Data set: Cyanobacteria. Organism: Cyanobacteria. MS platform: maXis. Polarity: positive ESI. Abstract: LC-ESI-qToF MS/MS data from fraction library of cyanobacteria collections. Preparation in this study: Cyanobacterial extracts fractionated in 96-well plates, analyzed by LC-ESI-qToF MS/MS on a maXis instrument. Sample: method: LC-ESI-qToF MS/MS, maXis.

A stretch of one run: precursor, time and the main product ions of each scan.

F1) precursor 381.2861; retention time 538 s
121.041 70
145.943 90
231.989 97
246.159 87
248.939 65
251.124 81
259.080 70
289.848 63
295.190 90
303.116 100
313.220 84
314.842 73
335.859 78
341.143 71
342.814 70
356.024 75
358.111 87
364.319 81

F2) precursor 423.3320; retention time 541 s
157.031 80
216.915 60
222.939 63
264.173 65
288.922 93
289.902 67
295.183 72
304.799 95
313.199 73
320.219 63
341.047 63
355.198 100
358.240 62
361.191 60
388.276 73
392.353 70
400.863 72
420.206 72

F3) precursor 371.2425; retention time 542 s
145.047 9
187.087 10
192.124 11
234.875 10
236.748 10
282.277 10
312.868 10
327.264 100
327.756 12
328.266 34
342.219 10
345.265 10
345.298 10
352.324 19
368.316 23
368.731 11
369.256 18
369.312 16

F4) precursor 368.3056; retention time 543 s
217.194 22
242.135 29
276.820 22
282.281 21
300.109 20
314.341 18
327.262 100
328.271 22
345.280 30
351.853 21
366.114 20

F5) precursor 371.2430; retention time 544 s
118.066 15
191.061 16
193.080 14
207.121 15
220.944 18
288.915 15
296.205 17
305.916 14
318.942 14
325.404 16
327.263 100
328.262 40
344.651 14
351.051 17
352.317 15
353.864 16
368.314 22
369.319 39

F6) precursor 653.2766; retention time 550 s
135.051 10
226.958 28
294.939 16
317.298 10
362.931 11
465.224 39
466.226 16
466.377 10
480.253 15
486.933 14
491.216 10
503.244 16
521.251 27
554.327 10
565.242 93
566.246 100
567.255 14
570.259 11

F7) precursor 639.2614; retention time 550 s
160.128 55
337.148 48
345.239 50
421.242 83
452.217 67
459.752 48
460.871 67
465.220 92
466.233 45
504.255 78
535.272 88
552.280 48
575.833 55
579.257 88
621.265 100
637.274 62
637.321 70
637.417 53

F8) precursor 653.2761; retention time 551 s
226.952 23
244.905 10
465.229 21
466.229 20
472.393 12
479.245 12
480.251 27
503.248 12
521.249 25
561.788 10
565.243 100
566.241 62
567.249 11
580.256 21
622.266 12
629.847 10
632.783 10
651.382 16

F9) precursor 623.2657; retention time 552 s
158.968 16
235.165 12
263.130 22
341.356 12
430.914 14
449.230 26
463.208 17
477.226 19
477.285 17
521.216 20
535.235 26
536.245 15
550.253 100
550.346 12
551.265 20
552.264 27
552.884 15
595.253 26

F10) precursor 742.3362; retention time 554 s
385.232 13
501.228 14
596.337 9
622.320 11
623.324 12
624.336 18
634.315 40
635.324 21
637.343 9
650.311 10
651.319 19
652.322 14
722.334 14
723.331 15
724.350 100
725.353 57
726.352 23
727.363 10

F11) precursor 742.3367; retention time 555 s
447.256 6
465.231 5
501.224 17
502.233 12
531.240 5
595.323 5
622.314 6
624.328 5
634.313 25
635.322 22
636.317 5
650.312 8
651.322 13
652.321 9
709.454 5
724.349 100
725.350 66
726.355 15

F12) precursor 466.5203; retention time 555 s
135.055 74
141.001 74
151.928 72
151.964 84
158.969 98
190.085 94
242.122 100
242.286 94
337.163 100
358.255 80
371.668 82
381.840 86
389.972 72
414.769 94
414.879 78
420.211 70
430.266 98
433.740 90
